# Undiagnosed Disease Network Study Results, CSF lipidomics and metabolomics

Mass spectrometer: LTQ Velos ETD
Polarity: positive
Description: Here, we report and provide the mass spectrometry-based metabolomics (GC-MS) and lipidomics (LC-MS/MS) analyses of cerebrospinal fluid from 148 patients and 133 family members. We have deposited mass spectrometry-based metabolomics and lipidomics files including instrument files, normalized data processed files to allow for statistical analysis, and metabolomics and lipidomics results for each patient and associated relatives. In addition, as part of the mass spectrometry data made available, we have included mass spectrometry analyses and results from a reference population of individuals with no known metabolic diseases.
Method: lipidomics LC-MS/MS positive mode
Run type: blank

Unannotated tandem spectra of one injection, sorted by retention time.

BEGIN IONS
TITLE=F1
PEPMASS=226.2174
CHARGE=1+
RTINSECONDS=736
100.112 100
166.078 100
208.179 68
141.089 51
150.127 40
209.209 31
168.163 24
123.151 18
180.192 13
184.224 8
193.203 7
122.116 6
155.161 6
114.126 6
END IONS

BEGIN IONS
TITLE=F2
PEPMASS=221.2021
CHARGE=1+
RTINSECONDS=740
203.112 100
163.104 30
161.163 29
193.145 27
204.167 18
179.113 16
109.037 11
149.102 9
107.102 9
123.037 7
177.198 7
137.153 6
136.134 5
135.034 5
END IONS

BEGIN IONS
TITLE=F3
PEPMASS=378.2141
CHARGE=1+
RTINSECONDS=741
99.044 100
97.065 99
115.077 85
360.279 69
360.178 64
193.207 62
260.707 62
113.060 60
139.897 59
137.097 57
265.901 56
227.272 56
131.069 49
END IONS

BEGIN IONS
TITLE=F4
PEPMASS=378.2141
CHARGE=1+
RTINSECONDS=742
360.236 100
361.244 75
343.273 43
318.021 34
99.104 30
113.071 29
320.176 23
248.018 21
302.190 19
157.075 17
97.062 17
101.135 16
137.071 16
334.238 16
END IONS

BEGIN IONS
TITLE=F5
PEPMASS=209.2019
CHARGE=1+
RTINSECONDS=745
191.156 100
149.049 35
167.142 32
152.192 21
139.122 16
153.133 16
163.137 11
124.111 11
100.140 10
135.115 8
151.164 8
181.139 7
133.144 5
109.120 5
END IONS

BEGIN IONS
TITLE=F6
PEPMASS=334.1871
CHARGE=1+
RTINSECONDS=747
317.057 100
101.125 39
113.127 30
316.149 29
97.033 29
169.073 22
171.104 21
109.107 20
148.999 16
299.179 16
99.084 16
167.136 15
123.067 13
111.073 11
END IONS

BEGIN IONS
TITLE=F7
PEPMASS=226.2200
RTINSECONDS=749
167.144 100
100.100 74
166.071 64
208.146 41
141.135 28
168.214 16
209.179 15
198.200 8
184.222 7
169.164 6
194.224 6
138.114 4
136.133 4
153.185 4
END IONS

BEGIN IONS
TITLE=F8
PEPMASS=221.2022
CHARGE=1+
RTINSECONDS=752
203.130 100
175.214 41
163.201 36
161.138 32
204.191 26
193.085 21
165.184 15
179.128 14
162.092 14
123.090 10
125.071 7
97.123 5
121.146 5
139.109 5
END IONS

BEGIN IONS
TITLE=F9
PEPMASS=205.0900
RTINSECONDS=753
187.182 100
149.093 99
177.134 45
163.093 43
144.985 30
147.195 24
104.103 10
123.157 5
121.100 5
173.139 5
131.108 5
141.023 3
133.069 3
203.008 2
END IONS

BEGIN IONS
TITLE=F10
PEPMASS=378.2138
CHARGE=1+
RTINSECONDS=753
99.044 100
123.081 97
360.206 72
97.065 63
345.343 50
327.964 50
212.760 50
208.224 50
END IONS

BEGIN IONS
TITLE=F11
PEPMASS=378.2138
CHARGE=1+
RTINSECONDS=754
360.209 100
361.121 73
99.138 44
343.043 41
97.064 34
318.196 31
115.118 20
157.168 19
248.219 18
141.134 17
320.013 16
342.297 16
123.134 13
334.098 12
END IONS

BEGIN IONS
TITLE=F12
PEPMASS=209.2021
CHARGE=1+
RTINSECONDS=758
191.095 100
149.100 39
167.067 34
182.179 29
152.194 26
192.227 13
151.162 11
153.152 11
124.150 10
163.194 10
135.120 8
108.983 5
113.123 5
181.208 4
END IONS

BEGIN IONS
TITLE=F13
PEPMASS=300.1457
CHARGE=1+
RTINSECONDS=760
300.143 100
283.125 13
282.129 4
241.105 2
254.210 1
240.148 1
214.935 1
237.125 1
264.109 1
222.192 1
284.822 1
END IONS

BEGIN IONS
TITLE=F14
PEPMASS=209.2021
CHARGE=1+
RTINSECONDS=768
191.131 100
149.089 36
167.146 30
182.229 30
139.121 17
192.150 13
151.081 12
181.153 10
153.186 9
163.147 9
100.125 7
135.159 6
113.069 5
147.142 4
END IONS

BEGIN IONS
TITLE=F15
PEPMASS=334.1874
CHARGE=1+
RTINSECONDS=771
317.234 100
101.116 34
316.191 31
169.114 28
97.119 27
171.123 26
113.054 24
109.097 21
149.077 19
299.242 16
111.138 15
167.128 13
141.179 11
123.087 10
END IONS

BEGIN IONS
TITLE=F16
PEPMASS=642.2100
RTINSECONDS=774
355.071 100
237.080 33
341.020 12
223.064 11
281.051 11
299.065 10
359.030 10
429.093 9
371.104 8
285.012 6
267.000 5
529.406 4
149.046 4
284.175 4
END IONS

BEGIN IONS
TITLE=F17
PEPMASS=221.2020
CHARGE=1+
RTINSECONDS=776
221.199 100
203.098 15
163.172 4
204.120 3
161.099 3
179.116 3
175.156 3
193.230 2
118.960 1
161.999 1
123.093 1
125.046 1
151.159 1
137.114 1
END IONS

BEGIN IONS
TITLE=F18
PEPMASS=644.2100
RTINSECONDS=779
595.127 100
373.191 21
609.249 13
371.126 13
447.175 12
357.132 10
223.137 7
372.162 7
355.118 6
593.636 5
225.116 5
627.501 4
445.153 3
446.256 3
END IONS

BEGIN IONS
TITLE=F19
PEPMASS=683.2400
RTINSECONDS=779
665.142 100
623.164 95
595.279 66
553.416 59
598.591 51
625.445 35
597.231 30
639.156 27
437.201 25
455.289 24
267.123 22
367.270 22
495.231 20
624.440 20
END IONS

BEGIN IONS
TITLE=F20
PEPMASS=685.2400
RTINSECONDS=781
667.558 100
668.462 47
625.327 30
597.290 18
627.136 18
641.228 17
469.376 15
555.460 14
429.273 12
570.416 11
599.732 11
600.552 10
383.245 9
430.098 9
END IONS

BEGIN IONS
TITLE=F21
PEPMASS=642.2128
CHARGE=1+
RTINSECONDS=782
355.071 100
237.080 43
285.011 22
281.053 19
341.020 19
223.064 16
299.061 15
359.031 12
371.102 6
577.523 6
413.138 6
465.742 6
275.794 6
276.718 6
END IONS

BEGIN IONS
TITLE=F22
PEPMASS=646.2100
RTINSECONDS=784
597.248 100
629.495 47
628.432 14
611.233 13
373.145 12
561.253 11
596.244 11
357.146 10
588.304 10
225.055 9
449.219 9
586.010 9
637.959 8
375.255 7
END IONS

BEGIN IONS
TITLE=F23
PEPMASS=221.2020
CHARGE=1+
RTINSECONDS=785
203.149 100
175.160 26
161.149 22
163.212 21
193.104 17
164.991 11
204.160 10
133.138 8
137.045 8
151.148 5
164.208 5
135.148 4
185.090 4
END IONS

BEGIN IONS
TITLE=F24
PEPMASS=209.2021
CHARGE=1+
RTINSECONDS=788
191.120 100
149.103 56
182.137 54
167.130 44
152.155 33
151.178 15
124.163 14
135.142 9
163.117 8
181.141 7
173.181 6
177.172 5
113.122 5
121.113 5
END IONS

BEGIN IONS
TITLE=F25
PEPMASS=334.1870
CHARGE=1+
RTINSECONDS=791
317.154 100
171.151 64
316.157 59
101.119 51
115.048 45
168.975 36
149.069 35
109.121 32
113.046 31
299.180 28
155.139 26
274.092 25
167.153 22
111.072 19
END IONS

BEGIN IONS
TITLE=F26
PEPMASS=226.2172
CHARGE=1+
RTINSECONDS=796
226.218 100
167.183 22
166.089 18
100.127 17
141.116 14
208.160 10
150.194 6
168.168 5
209.224 5
169.210 2
136.144 1
198.146 1
122.139 1
183.192 1
END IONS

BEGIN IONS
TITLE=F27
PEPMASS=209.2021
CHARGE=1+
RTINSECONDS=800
191.148 100
149.079 42
167.110 40
152.135 30
151.156 16
153.193 11
165.192 8
135.163 8
113.051 8
124.110 7
163.113 6
166.215 6
177.213 5
121.157 4
END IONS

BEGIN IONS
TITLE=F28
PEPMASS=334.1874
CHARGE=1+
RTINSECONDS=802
317.208 100
169.059 30
316.208 29
101.141 26
171.127 25
115.112 24
109.108 21
149.079 21
298.977 18
257.240 17
113.054 17
123.082 16
167.105 16
99.107 14
END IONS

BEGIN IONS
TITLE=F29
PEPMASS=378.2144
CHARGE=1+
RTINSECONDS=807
99.044 100
122.097 65
97.065 62
115.076 55
360.291 42
128.954 39
323.147 36
155.103 35
107.897 35
162.809 35
360.211 35
233.978 34
131.987 29
END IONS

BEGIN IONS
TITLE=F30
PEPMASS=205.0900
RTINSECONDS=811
149.112 100
187.141 58
177.183 33
145.036 31
163.171 28
159.169 20
164.073 13
147.110 9
175.118 6
105.087 5
199.997 2
160.169 2
176.064 2
109.109 1
END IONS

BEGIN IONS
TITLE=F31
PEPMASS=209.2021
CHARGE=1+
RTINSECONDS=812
191.069 100
182.186 54
167.139 48
149.069 42
153.181 12
151.191 9
124.160 9
166.026 7
135.130 6
173.223 4
123.161 4
113.081 3
138.114 3
177.127 3
END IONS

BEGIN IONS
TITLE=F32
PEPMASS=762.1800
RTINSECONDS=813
534.973 100
149.046 41
221.085 32
460.952 28
400.987 21
355.077 12
147.066 11
239.097 10
184.074 8
140.962 7
658.742 7
351.143 6
181.854 6
170.171 5
END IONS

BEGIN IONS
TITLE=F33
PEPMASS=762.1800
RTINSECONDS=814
727.172 100
711.150 19
726.142 11
744.561 3
702.335 3
745.470 2
677.218 2
673.281 2
703.374 1
717.782 1
728.206 1
END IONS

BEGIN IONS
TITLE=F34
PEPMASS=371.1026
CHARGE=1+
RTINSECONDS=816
285.011 100
355.071 77
267.000 50
281.053 9
299.063 7
149.046 5
268.979 4
339.041 3
91.058 2
167.056 2
223.064 1
133.087 1
181.083 1
END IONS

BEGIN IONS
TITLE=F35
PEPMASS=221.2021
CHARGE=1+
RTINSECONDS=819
203.132 100
163.135 19
204.171 16
150.904 8
125.150 7
137.167 6
165.163 5
162.056 5
133.149 4
177.158 3
113.121 3
164.192 3
123.117 3
111.126 3
END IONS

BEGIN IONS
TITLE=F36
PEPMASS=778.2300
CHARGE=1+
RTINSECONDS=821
743.265 100
505.188 19
742.430 18
373.122 12
371.145 10
431.157 9
447.218 9
281.066 7
357.121 7
356.131 6
446.185 5
503.252 5
520.585 5
372.081 5
END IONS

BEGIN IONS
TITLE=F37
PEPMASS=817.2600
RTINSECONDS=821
799.731 100
800.601 49
756.898 25
799.028 23
759.304 21
757.673 18
385.285 16
755.656 16
732.210 16
687.490 16
781.359 12
573.204 12
703.349 12
786.857 12
END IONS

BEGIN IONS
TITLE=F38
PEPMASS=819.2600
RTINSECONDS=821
801.389 100
802.499 56
557.138 55
309.147 53
734.490 51
759.025 50
733.178 48
683.456 42
411.206 42
615.470 40
552.426 38
662.620 37
669.279 35
431.248 29
END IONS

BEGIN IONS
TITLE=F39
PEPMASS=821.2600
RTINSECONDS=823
761.266 100
777.305 93
803.490 76
804.721 49
593.322 41
736.421 40
387.239 37
763.222 36
690.310 35
465.274 32
790.420 31
689.472 25
635.511 23
523.248 23
END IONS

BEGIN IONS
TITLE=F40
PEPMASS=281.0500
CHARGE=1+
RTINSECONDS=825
281.051 100
263.139 26
221.175 10
245.171 4
235.248 4
123.050 3
223.179 3
207.164 3
264.135 3
193.203 2
239.272 2
182.191 2
253.247 1
153.160 1
END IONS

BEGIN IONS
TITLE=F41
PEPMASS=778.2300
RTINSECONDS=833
743.159 100
761.591 25
769.491 21
504.197 21
521.148 20
693.067 19
505.109 18
431.071 15
760.727 15
718.173 14
741.880 12
371.187 12
429.267 11
373.119 10
END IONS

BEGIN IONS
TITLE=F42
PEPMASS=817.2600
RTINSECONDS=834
799.630 100
800.702 55
757.369 36
759.162 24
385.311 16
798.818 13
781.402 12
732.240 10
687.369 9
782.348 9
593.120 8
735.320 8
702.979 8
427.284 7
END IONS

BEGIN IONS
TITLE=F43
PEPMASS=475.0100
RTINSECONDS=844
457.182 100
415.123 33
458.242 23
419.343 22
417.259 20
387.325 18
439.388 17
431.077 16
418.402 13
285.244 11
401.215 10
466.416 8
459.070 8
345.225 7
END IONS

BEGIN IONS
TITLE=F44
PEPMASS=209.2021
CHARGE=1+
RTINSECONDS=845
191.073 100
149.022 39
182.210 34
152.181 30
167.162 28
192.212 17
153.174 15
151.109 12
163.170 11
135.178 5
109.106 4
123.133 4
181.156 4
110.102 3
END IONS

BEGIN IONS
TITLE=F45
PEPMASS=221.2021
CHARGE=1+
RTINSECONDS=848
221.202 100
203.226 16
161.119 4
204.106 4
179.202 3
163.208 3
193.195 3
165.207 2
133.173 1
177.097 1
162.092 1
137.128 1
111.132 1
136.156 1
END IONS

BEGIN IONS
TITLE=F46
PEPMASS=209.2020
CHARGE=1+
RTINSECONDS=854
191.059 100
167.103 43
149.050 42
139.109 20
192.149 14
163.072 13
124.133 12
135.178 9
181.163 6
166.186 6
111.108 5
113.135 4
173.190 4
168.019 4
END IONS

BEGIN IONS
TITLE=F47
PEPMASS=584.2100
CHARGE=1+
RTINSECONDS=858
535.188 100
237.073 17
239.079 12
534.440 10
238.078 6
373.130 5
567.547 3
313.102 2
533.481 2
371.128 2
311.133 1
372.165 1
END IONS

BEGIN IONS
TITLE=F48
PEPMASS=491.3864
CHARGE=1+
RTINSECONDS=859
371.167 100
491.384 60
164.922 54
357.152 39
435.125 34
128.955 34
210.999 27
132.986 26
227.982 26
249.767 25
368.964 25
136.850 24
189.228 23
372.154 22
END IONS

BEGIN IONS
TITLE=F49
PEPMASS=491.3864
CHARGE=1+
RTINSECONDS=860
473.285 100
482.987 76
431.108 46
433.226 36
474.355 34
403.268 21
407.036 20
446.920 18
456.287 16
455.249 16
270.305 15
406.138 14
445.381 13
361.197 12
END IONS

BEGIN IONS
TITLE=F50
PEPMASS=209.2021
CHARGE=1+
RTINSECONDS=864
209.199 100
191.076 46
149.034 23
182.229 20
167.074 14
152.147 14
192.216 9
139.113 8
124.116 5
151.133 5
181.135 4
163.189 3
125.078 2
135.095 2
END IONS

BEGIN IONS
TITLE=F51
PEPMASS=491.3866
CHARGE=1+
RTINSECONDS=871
473.209 100
474.209 40
431.206 38
433.115 32
482.930 19
455.211 17
435.288 14
445.339 13
456.175 13
417.296 13
270.262 12
432.091 12
448.205 11
403.309 11
END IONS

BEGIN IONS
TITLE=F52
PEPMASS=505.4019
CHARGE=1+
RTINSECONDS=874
487.268 100
496.825 98
488.224 44
497.475 38
445.216 38
447.295 33
417.364 16
421.069 14
470.400 13
446.210 13
469.535 12
459.419 10
461.305 9
391.238 9
END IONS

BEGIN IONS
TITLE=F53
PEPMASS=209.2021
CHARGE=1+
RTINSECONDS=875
191.084 100
182.188 37
149.046 37
167.147 36
139.174 16
153.133 14
151.160 12
124.113 10
113.136 8
123.109 5
135.087 5
181.135 4
133.171 2
145.085 2
END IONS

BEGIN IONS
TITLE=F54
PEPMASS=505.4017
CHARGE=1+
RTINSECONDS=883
487.378 100
496.913 53
447.171 45
445.155 42
488.326 32
497.580 22
446.091 20
431.229 18
421.135 17
375.287 16
461.211 16
469.301 14
429.416 12
417.285 11
END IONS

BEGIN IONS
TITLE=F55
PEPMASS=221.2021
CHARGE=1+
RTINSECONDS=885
203.084 100
175.121 31
163.167 27
161.111 25
179.216 13
193.144 11
159.177 11
162.061 10
149.071 9
177.200 8
204.121 8
143.127 7
136.081 6
147.123 6
END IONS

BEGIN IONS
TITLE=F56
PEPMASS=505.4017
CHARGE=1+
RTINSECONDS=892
496.876 100
487.482 90
497.482 51
488.364 45
447.185 40
486.817 31
445.166 31
470.167 23
417.313 22
461.011 17
285.238 12
469.512 11
393.300 10
350.728 9
END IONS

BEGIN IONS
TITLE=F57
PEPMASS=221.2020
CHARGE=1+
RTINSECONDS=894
203.154 100
175.172 23
161.039 21
204.109 21
163.143 19
179.112 15
193.114 8
135.080 7
165.214 7
177.071 6
125.121 5
133.146 5
113.121 5
109.086 4
END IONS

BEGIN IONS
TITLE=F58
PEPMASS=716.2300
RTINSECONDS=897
355.071 100
237.080 51
341.019 34
429.090 29
359.030 25
281.052 17
299.063 13
285.011 12
371.103 12
223.065 12
267.000 6
149.046 6
297.084 5
225.044 5
END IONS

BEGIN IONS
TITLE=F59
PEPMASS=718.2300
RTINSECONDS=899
357.069 100
355.071 95
237.080 69
356.072 58
431.088 47
343.017 37
341.019 32
359.030 31
239.077 26
361.028 26
238.081 18
342.019 18
430.090 17
283.050 17
END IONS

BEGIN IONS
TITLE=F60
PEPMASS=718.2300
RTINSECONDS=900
669.181 100
683.250 37
431.078 32
447.106 24
668.310 19
429.106 16
445.115 12
430.086 11
446.139 10
373.165 9
371.096 8
357.065 8
653.263 7
355.061 6
END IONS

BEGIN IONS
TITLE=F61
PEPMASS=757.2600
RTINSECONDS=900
697.227 100
739.337 62
627.359 58
672.065 48
699.314 41
713.100 30
669.389 29
571.425 28
683.563 26
528.415 20
738.553 20
569.322 20
607.211 20
721.517 19
END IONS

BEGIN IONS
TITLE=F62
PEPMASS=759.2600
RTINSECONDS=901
741.667 100
674.336 58
629.527 52
503.427 48
671.455 44
699.444 44
701.315 40
667.435 35
742.871 34
354.831 32
429.027 31
675.207 31
659.531 26
628.765 26
END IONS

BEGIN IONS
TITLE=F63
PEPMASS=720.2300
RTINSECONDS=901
671.156 100
685.140 46
670.242 23
431.058 22
447.083 15
433.059 15
432.072 13
449.062 12
373.040 9
655.246 8
448.105 7
299.071 6
375.135 5
357.003 5
END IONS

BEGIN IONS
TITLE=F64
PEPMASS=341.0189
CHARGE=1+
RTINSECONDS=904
341.019 100
324.988 19
209.079 5
183.064 1
181.084 1
326.968 1
253.144 1
267.121 1
95.086 1
310.976 1
END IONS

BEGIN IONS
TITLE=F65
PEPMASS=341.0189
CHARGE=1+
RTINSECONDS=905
323.161 100
281.212 31
324.981 30
326.048 28
209.124 21
253.152 21
305.294 20
295.275 18
267.125 17
123.089 12
181.191 12
137.092 11
322.264 10
183.168 9
END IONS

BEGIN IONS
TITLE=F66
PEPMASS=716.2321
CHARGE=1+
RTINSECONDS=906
355.072 100
237.081 62
341.019 45
359.030 32
281.052 24
285.011 23
429.090 18
299.063 16
223.065 13
267.000 10
225.044 9
149.045 8
221.086 6
371.103 5
END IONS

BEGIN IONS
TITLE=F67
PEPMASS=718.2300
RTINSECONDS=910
669.053 100
683.149 38
431.079 30
447.072 17
373.118 11
430.083 10
429.019 10
653.246 9
445.104 9
371.143 7
446.204 6
357.130 6
667.553 5
521.168 5
END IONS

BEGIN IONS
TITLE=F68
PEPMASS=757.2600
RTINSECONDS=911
739.379 100
699.443 65
627.456 60
712.757 58
697.547 53
607.210 49
673.183 45
713.618 38
696.694 37
683.499 36
672.248 35
583.155 28
738.443 25
721.509 24
END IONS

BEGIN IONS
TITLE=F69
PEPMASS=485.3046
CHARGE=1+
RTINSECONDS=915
181.085 100
123.042 80
353.193 74
256.264 56
164.921 56
195.100 54
295.156 49
137.059 46
253.142 42
209.078 39
397.191 36
223.095 35
255.123 33
293.175 33
END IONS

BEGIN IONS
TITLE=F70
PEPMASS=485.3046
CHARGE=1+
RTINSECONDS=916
485.310 100
467.225 24
425.320 11
468.339 9
427.313 8
397.282 7
411.213 7
355.214 5
476.998 5
339.302 5
297.155 4
195.092 4
325.102 4
441.126 4
END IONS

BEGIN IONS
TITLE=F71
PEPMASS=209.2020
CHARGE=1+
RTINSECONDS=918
191.100 100
182.165 42
149.016 39
167.186 32
192.208 26
152.120 25
151.104 16
100.085 10
113.113 7
181.224 6
153.120 6
121.111 5
135.172 3
165.009 2
END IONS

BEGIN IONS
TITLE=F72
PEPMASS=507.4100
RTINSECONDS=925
488.951 100
357.150 34
173.951 26
240.938 23
489.949 22
243.019 15
460.946 15
351.959 12
272.095 10
111.873 9
144.930 8
349.306 8
426.741 8
311.941 7
END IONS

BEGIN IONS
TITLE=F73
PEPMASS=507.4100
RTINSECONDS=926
489.307 100
447.210 61
448.355 42
490.306 20
449.247 19
498.859 16
471.314 15
445.328 14
477.346 13
357.210 12
422.159 11
433.331 10
419.227 10
463.203 9
END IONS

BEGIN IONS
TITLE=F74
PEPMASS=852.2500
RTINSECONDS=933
817.315 100
816.615 31
355.085 20
357.071 13
356.081 11
371.138 9
447.125 9
445.169 8
505.207 8
373.082 6
429.060 6
815.661 5
579.124 5
431.152 5
END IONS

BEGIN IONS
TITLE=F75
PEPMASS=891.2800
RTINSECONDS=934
873.195 100
833.217 80
847.228 73
806.345 69
855.243 47
830.895 44
856.195 41
801.266 38
721.687 36
814.891 33
773.513 33
489.428 32
873.822 32
685.062 31
END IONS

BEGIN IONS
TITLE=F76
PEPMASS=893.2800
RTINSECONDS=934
874.913 100
875.735 86
833.151 49
808.028 49
743.398 44
848.693 40
835.242 36
811.310 35
861.615 34
763.224 33
761.484 32
849.509 31
375.933 28
531.242 28
END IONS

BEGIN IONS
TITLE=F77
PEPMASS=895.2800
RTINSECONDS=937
810.363 100
877.736 70
835.399 55
851.294 52
834.522 39
853.013 39
836.376 38
464.667 35
765.543 33
861.532 30
625.289 27
561.392 26
543.510 25
832.032 24
END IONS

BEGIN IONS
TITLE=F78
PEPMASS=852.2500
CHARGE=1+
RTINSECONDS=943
816.993 100
357.061 13
356.037 11
355.098 11
815.060 8
445.031 7
505.085 7
371.088 7
579.127 6
373.115 5
447.210 5
504.143 5
578.192 4
801.153 4
END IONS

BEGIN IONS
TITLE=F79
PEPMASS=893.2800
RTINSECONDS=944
875.208 100
833.303 82
848.971 34
709.239 29
808.135 28
743.343 27
741.279 27
647.388 24
593.440 24
681.494 22
757.751 21
789.260 21
516.456 21
793.366 19
END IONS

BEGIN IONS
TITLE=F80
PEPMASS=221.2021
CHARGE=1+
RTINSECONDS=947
203.157 100
163.190 33
193.228 28
175.163 27
179.232 18
161.126 13
204.118 13
177.188 12
164.189 11
165.111 11
162.041 10
121.151 10
119.008 9
133.059 6
END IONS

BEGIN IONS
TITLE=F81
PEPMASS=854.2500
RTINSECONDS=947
837.695 100
819.259 99
769.238 54
836.506 31
818.051 26
810.603 11
793.820 10
724.685 10
796.299 9
753.369 9
358.101 8
581.231 8
740.497 8
809.735 7
END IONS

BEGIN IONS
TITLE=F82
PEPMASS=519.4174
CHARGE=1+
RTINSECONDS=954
519.419 100
501.339 29
461.196 15
459.281 13
502.195 9
445.276 6
457.447 6
473.492 6
460.291 5
435.188 4
431.211 4
434.389 4
389.309 4
483.499 4
END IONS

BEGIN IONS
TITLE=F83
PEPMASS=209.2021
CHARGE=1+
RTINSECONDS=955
191.102 100
148.964 52
182.197 39
152.176 35
167.205 31
139.159 22
192.194 18
163.084 11
153.122 9
151.130 8
113.074 5
125.127 5
173.159 4
137.141 4
END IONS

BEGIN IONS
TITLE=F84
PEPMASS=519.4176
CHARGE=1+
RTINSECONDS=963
501.359 100
461.269 47
459.225 43
502.415 40
433.932 26
503.264 26
435.078 23
475.081 22
483.362 22
419.121 18
445.170 18
425.363 15
431.288 15
387.201 14
END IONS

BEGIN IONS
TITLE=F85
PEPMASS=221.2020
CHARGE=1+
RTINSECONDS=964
203.198 100
161.040 24
204.249 19
163.182 19
179.078 16
193.212 14
159.105 13
177.218 12
164.148 11
147.158 9
125.126 8
151.175 6
135.084 6
217.965 5
END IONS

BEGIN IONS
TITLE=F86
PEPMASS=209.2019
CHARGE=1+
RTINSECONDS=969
191.123 100
149.060 62
182.212 42
167.198 37
139.141 30
192.235 21
151.172 14
153.188 9
113.072 7
165.145 7
123.150 6
121.159 5
168.049 5
163.167 5
END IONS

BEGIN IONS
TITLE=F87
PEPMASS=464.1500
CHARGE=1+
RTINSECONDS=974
343.017 100
361.027 77
431.091 27
341.018 26
149.045 24
342.014 18
360.035 14
359.031 13
446.114 7
195.023 6
184.132 6
410.379 6
175.111 6
116.956 5
END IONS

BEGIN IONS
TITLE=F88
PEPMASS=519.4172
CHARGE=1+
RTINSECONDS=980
501.384 100
459.031 55
460.899 51
483.285 24
502.359 24
431.229 22
445.187 21
510.790 20
457.521 19
387.328 17
475.213 16
485.357 14
484.291 14
415.203 13
END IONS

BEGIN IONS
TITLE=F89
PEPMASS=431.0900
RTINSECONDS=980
343.017 100
361.028 74
149.045 22
431.088 20
341.019 19
360.031 13
359.030 12
342.019 11
311.294 8
151.042 8
98.984 8
147.067 6
326.984 4
150.045 3
END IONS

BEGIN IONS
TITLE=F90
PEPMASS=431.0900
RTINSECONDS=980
343.010 100
341.033 16
342.017 15
361.000 13
413.280 4
360.063 4
320.957 4
371.207 3
311.250 3
414.118 2
318.934 2
343.903 2
345.056 2
358.962 2
END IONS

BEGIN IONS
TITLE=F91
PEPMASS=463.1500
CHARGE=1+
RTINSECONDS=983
446.175 100
445.509 33
291.191 13
155.178 12
304.226 11
290.143 11
141.116 11
142.160 10
305.202 10
303.217 8
289.126 8
403.165 7
99.076 7
156.171 7
END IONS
